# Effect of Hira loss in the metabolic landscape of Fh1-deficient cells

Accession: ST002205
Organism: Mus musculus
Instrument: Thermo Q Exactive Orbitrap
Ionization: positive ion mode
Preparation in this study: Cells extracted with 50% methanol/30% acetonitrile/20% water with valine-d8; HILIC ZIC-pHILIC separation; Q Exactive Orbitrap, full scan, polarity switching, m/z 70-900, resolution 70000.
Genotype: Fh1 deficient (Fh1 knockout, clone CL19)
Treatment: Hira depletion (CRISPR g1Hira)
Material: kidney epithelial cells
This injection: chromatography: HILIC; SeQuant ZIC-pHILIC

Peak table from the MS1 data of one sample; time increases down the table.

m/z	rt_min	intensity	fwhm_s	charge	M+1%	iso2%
438.858	16.70	2.2e5	6	-	-	-
252.025	16.72	1.3e6	16	-	-	-
253.059	16.72	1.3e6	16	-	-	-
157.083	16.72	8.8e5	21	-	-	-
348.990	16.72	6.8e5	20	-	-	-
128.936	16.72	6.7e5	3	-	-	-
539.846	16.72	5.3e5	9	-	-	-
873.801	16.72	4.4e5	10	-	-	-
128.967	16.72	4.4e5	18	-	-	-
854.294	16.72	4.1e5	9	-	-	-
717.330	16.72	3.6e5	10	-	-	-
770.311	16.72	3.5e5	11	2	76	-
696.850	16.72	3.0e5	11	-	-	-
166.975	16.74	1.6e6	16	-	-	-
717.832	16.74	7.7e5	13	1	55	-
802.783	16.74	6.6e5	10	-	-	-
541.819	16.74	6.5e5	9	-	-	-
855.766	16.74	5.8e5	8	-	-	-
603.819	16.74	5.4e5	7	-	-	-
728.321	16.74	4.7e5	8	-	-	-
70.315	16.74	3.6e5	11	-	-	-
779.831	16.74	3.4e5	14	-	-	-
625.785	16.74	3.1e5	7	-	-	-
236.081	16.74	2.8e5	8	-	-	-
354.895	16.76	2.3e6	14	-	-	-
758.819	16.76	2.1e6	10	-	-	-
760.793	16.76	2.1e6	11	-	-	-
811.801	16.76	1.7e6	11	-	-	-
727.819	16.76	1.5e6	11	-	-	-
764.738	16.76	1.3e6	13	-	-	-
864.783	16.76	1.2e6	10	-	-	-
465.886	16.76	1.1e6	13	-	-	-
826.738	16.76	1.1e6	11	-	-	-
128.961	16.76	1.1e6	15	-	-	-
698.765	16.76	1.0e6	11	-	-	-
791.793	16.76	1.0e6	10	-	-	-
895.784	16.76	9.7e5	9	-	-	-
623.829	16.76	9.2e5	9	-	-	-
234.930	16.76	7.7e5	16	-	-	-
705.837	16.76	7.7e5	13	-	-	-
342.886	16.76	7.2e5	14	-	-	-
234.927	16.76	6.9e5	15	-	-	-
128.944	16.76	6.8e5	10	-	-	-
771.782	16.76	6.2e5	5	-	-	-
168.953	16.76	6.1e5	21	-	-	-
843.303	16.76	5.1e5	11	2	66	-
866.759	16.76	5.0e5	7	-	-	-
686.330	16.76	4.4e5	10	2	62	-
128.993	16.76	4.0e5	11	-	-	-
885.293	16.76	4.0e5	8	2	153	-
442.875	16.76	4.0e5	9	-	-	-
824.765	16.76	3.9e5	6	-	-	-
740.783	16.76	3.9e5	9	-	-	-
637.794	16.76	3.3e5	6	-	-	-
504.849	16.76	3.0e5	8	-	-	-
79.646	16.76	2.8e5	9	-	-	-
803.285	16.76	2.8e5	8	-	-	-
876.276	16.76	2.6e5	5	-	-	-
783.778	16.76	2.5e5	8	-	-	-
842.802	16.78	2.1e6	9	1	16	-
398.885	16.78	1.8e6	14	-	-	-
780.801	16.78	1.4e6	10	-	-	-
128.960	16.78	1.3e6	18	-	-	-
718.801	16.78	7.9e5	8	-	-	-
464.856	16.78	7.8e5	10	-	-	-
759.322	16.78	5.7e5	7	-	-	-
559.856	16.78	5.3e5	8	-	-	-
875.774	16.78	5.1e5	10	-	-	-
687.802	16.78	5.0e5	11	-	-	-
79.724	16.78	4.2e5	15	-	-	-
781.304	16.78	4.1e5	6	-	-	-
823.294	16.78	3.8e5	8	2	137	-
214.029	16.78	3.8e5	11	-	-	-
302.905	16.78	3.7e5	14	-	-	-
74.228	16.78	3.2e5	13	-	-	-
85.219	16.78	3.0e5	10	-	-	-
352.984	16.78	2.9e5	21	-	-	-
84.911	16.78	2.8e5	10	-	-	-
234.933	16.78	2.7e5	13	-	-	-
528.855	16.78	2.4e5	10	-	-	-
102.974	16.79	2.0e6	13	-	-	-
769.811	16.79	1.9e6	11	-	-	-
169.980	16.79	1.6e6	17	-	-	-
674.838	16.79	1.6e6	10	-	-	-
862.811	16.79	1.5e6	14	1	8	-
804.757	16.79	1.4e6	11	-	-	-
643.837	16.79	1.4e6	10	-	-	-
104.008	16.79	1.0e6	17	-	-	-
844.775	16.79	1.0e6	11	-	-	-
612.837	16.79	1.0e6	9	-	-	-
147.998	16.79	9.8e5	17	-	-	-
665.819	16.79	9.2e5	9	-	-	-
350.987	16.79	8.5e5	20	-	-	-
185.115	16.79	8.3e5	21	-	-	-
747.828	16.79	7.2e5	10	-	-	-
634.819	16.79	6.8e5	10	-	-	-
789.820	16.79	6.2e5	11	-	-	-
831.811	16.79	5.2e5	10	-	-	-
656.801	16.79	5.0e5	9	-	-	-
208.001	16.79	4.9e5	8	-	-	-
801.312	16.79	4.3e5	10	-	-	-
605.792	16.79	4.0e5	11	-	-	-
667.792	16.79	3.9e5	9	-	-	-
292.920	16.79	3.8e5	11	-	-	-
142.967	16.79	3.7e5	16	-	-	-
248.931	16.79	3.5e5	10	-	-	-
236.933	16.79	2.8e5	11	-	-	-
84.963	16.79	2.5e5	8	-	-	-
782.774	16.81	2.0e6	11	-	-	-
720.774	16.81	2.0e6	11	1	8	-
309.203	16.81	1.7e6	24	1	22	-
853.793	16.81	1.5e6	11	1	21	-
685.829	16.81	1.5e6	10	-	-	-
209.972	16.81	1.2e6	17	-	-	-
742.756	16.81	1.1e6	11	-	-	-
601.847	16.81	1.0e6	10	-	-	-
749.801	16.81	9.2e5	9	-	-	-
707.811	16.81	8.7e5	10	-	-	-
404.886	16.81	7.8e5	11	-	-	-
812.303	16.81	7.2e5	10	-	-	-
833.784	16.81	6.9e5	11	-	-	-
590.855	16.81	6.7e5	13	-	-	-
581.837	16.81	6.2e5	11	-	-	-
274.894	16.81	6.2e5	14	-	-	-
697.320	16.81	5.0e5	6	-	-	-
677.813	16.81	4.7e5	11	-	-	-
621.856	16.81	4.6e5	13	-	-	-
793.765	16.81	4.5e5	6	-	-	-
519.838	16.81	4.4e5	5	-	-	-
865.285	16.81	4.2e5	5	-	-	-
709.783	16.81	4.0e5	9	-	-	-
87.977	16.81	3.9e5	6	-	-	-
645.810	16.81	3.7e5	9	-	-	-
488.842	16.81	3.4e5	10	-	-	-
171.099	16.81	3.0e5	11	-	-	-
762.766	16.81	3.0e5	10	-	-	-
689.773	16.81	2.7e5	5	-	-	-
815.745	16.81	2.5e5	7	-	-	-
696.820	16.83	1.4e6	11	-	-	-
341.885	16.83	1.3e6	15	-	-	-
466.887	16.83	6.5e5	13	-	-	-
186.957	16.83	5.7e5	16	-	-	-
663.847	16.83	5.6e5	7	-	-	-
813.774	16.83	4.7e5	9	-	-	-
561.828	16.83	4.4e5	11	-	-	-
675.339	16.83	3.8e5	7	-	-	-
615.813	16.83	3.6e5	9	1	44	-
340.860	16.83	2.2e5	8	-	-	-
746.798	16.85	5.2e5	5	-	-	-
253.931	16.85	4.4e5	16	-	-	-
808.797	16.85	4.2e5	5	-	-	-
735.805	16.85	3.9e5	7	-	-	-
128.965	16.85	3.8e5	15	-	-	-
751.775	16.85	3.7e5	13	-	-	-
704.807	16.85	2.8e5	7	-	-	-
861.779	16.87	5.2e5	5	-	-	-
724.816	16.87	4.6e5	7	-	-	-
682.824	16.87	4.0e5	6	-	-	-
777.797	16.87	4.0e5	6	-	-	-
128.915	16.87	3.4e5	17	-	-	-
609.833	16.87	3.3e5	3	-	-	-
106.046	16.87	2.5e5	18	-	-	-
838.766	16.89	6.7e5	7	-	-	-
794.803	16.89	6.2e5	8	-	-	-
674.747	16.89	5.9e5	7	-	-	-
640.833	16.89	3.8e5	7	-	-	-
693.815	16.89	3.4e5	6	-	-	-
253.962	16.89	3.1e5	10	-	-	-
568.784	16.91	2.0e6	8	-	-	-
502.812	16.91	1.8e6	8	-	-	-
670.802	16.91	1.6e6	7	-	-	-
732.803	16.91	1.6e6	8	-	-	-
524.820	16.91	1.5e6	8	-	-	-
626.838	16.91	1.5e6	8	-	-	-
608.802	16.91	1.4e6	7	-	-	-
816.785	16.91	1.4e6	8	-	-	-
710.821	16.91	1.1e6	8	-	-	-
754.784	16.91	9.0e5	7	-	-	-
692.784	16.91	8.9e5	7	-	-	-
546.802	16.91	8.8e5	8	-	-	-
630.784	16.91	7.8e5	8	-	-	-
374.866	16.91	7.8e5	9	-	-	-
714.767	16.91	6.0e5	8	-	-	-
608.776	16.91	5.8e5	7	-	-	-
144.921	16.91	5.2e5	6	-	-	-
798.748	16.91	3.8e5	9	-	-	-
776.766	16.91	3.6e5	6	-	-	-
736.748	16.91	3.6e5	8	-	-	-
878.785	16.91	3.5e5	7	-	-	-
820.730	16.91	2.8e5	6	-	-	-
650.821	16.91	2.6e5	7	-	-	-
617.821	16.91	2.5e5	6	-	-	-
173.078	16.91	2.3e5	21	-	-	-
588.821	16.91	2.3e5	6	-	-	-
648.820	16.93	2.2e6	8	-	-	-
586.820	16.93	1.8e6	8	-	-	-
330.876	16.93	1.3e6	7	-	-	-
458.874	16.93	9.9e5	8	-	-	-
436.841	16.93	8.2e5	8	-	-	-
584.758	16.93	7.0e5	8	-	-	-
